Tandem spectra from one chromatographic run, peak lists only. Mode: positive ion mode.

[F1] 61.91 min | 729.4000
peak_mz   Height
184.105   82
337.377   72
342.105   131
343.126   51
344.167   66
351.428   115
354.673   58
355.405   57
365.368   109
390.349   341
391.430   156
392.452   261
393.428   164
454.330   65
542.556   64
551.700   50
587.615   121
588.778   242
597.833   165
598.821   105
613.295   48
669.561   154
670.654   74
671.875   89
685.863   59
710.688   332
711.722   1000
712.594   553

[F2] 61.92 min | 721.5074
peak_mz   Height
184.071   1000
185.081   97
580.678   71
702.709   56
703.700   77

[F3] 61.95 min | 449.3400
peak_mz   Height
99.037    519
141.174   1000
142.155   731
143.182   225
184.194   201
225.204   113
253.300   180
281.338   185
289.295   785
290.257   997
308.317   551
309.274   177
323.760   168
351.754   151
354.222   206
358.034   135
365.424   154
372.365   158
375.302   125
391.435   116
403.390   165
413.450   215
420.059   131
421.452   280
430.755   148
432.483   334
433.299   362
439.945   132

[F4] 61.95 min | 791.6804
peak_mz   Height
184.073   1000
185.077   239
186.077   125
250.253   62
262.253   604
264.268   141
280.264   62

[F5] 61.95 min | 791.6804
peak_mz   Height
184.121   439
185.078   132
186.086   81
262.331   351
600.849   49
607.861   33
612.747   1000
614.757   144
630.847   296
651.689   411
774.887   62

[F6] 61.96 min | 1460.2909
peak_mz   Height
506.776   370
658.603   238
692.622   203
776.436   301
805.493   193
806.841   415
812.859   265
829.544   191
834.642   279
840.005   252
850.542   291
859.713   235
866.620   388
899.464   216
942.890   200
1040.190  202
1302.158  236
1331.334  197
1384.264  190
1401.257  224
1403.272  324
1405.091  283
1412.181  289
1413.231  251
1417.265  194
1418.251  232
1429.151  582
1443.673  1000

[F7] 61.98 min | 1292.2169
peak_mz   Height
601.453   189
604.715   239
606.670   196
640.505   317
643.524   153
644.433   161
655.639   143
659.626   207
662.547   240
667.536   581
689.453   171
747.751   157
815.888   152
826.741   237
830.085   162
835.016   143
840.892   151
892.944   152
938.828   167
1012.557  207
1079.039  149
1096.000  363
1204.549  377
1234.627  469
1235.294  214
1262.631  447
1276.190  1000
1277.011  322

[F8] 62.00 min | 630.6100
peak_mz   Height
95.086    32
109.101   30
250.253   98
251.256   105
252.271   67
253.272   93
262.253   768
263.256   1000
264.270   460
265.272   771
266.275   292
280.264   164
281.267   228
282.280   102
283.282   165
284.286   57
612.599   157
630.613   153

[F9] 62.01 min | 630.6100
peak_mz   Height
262.297   141
263.285   165
264.309   160
265.295   125
266.309   52
600.744   133
612.720   1000

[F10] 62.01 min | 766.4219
peak_mz   Height
184.094   157
264.316   273
378.419   39
406.403   52
586.711   422
588.610   70
604.725   132
625.007   33
625.704   1000
723.714   56
748.793   36
749.691   104

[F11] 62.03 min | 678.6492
peak_mz   Height
184.138   88
328.393   33
379.431   36
391.678   35
535.545   40
548.119   45
573.621   31
591.797   30
592.797   39
602.796   196
618.850   39
619.904   33
620.757   564
621.712   76
622.592   456
623.449   84
633.772   33
642.743   67
643.792   150
659.786   84
660.805   804
661.661   1000
662.653   41

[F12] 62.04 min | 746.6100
peak_mz   Height
184.042   974
407.417   32
605.668   1000
703.495   35
728.795   77

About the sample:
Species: Mus musculus; MERS coronavirus
Mass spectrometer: LTQ Orbitrap Velos
Dose: 5x10^6 pfu
Time: day 7
Method: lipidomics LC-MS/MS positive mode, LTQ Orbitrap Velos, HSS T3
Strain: C57BL/6J-hDPP4
Material: lung
Treatment: icMERS-CoV MA1 infection, 5x10^6 pfu
Dataset: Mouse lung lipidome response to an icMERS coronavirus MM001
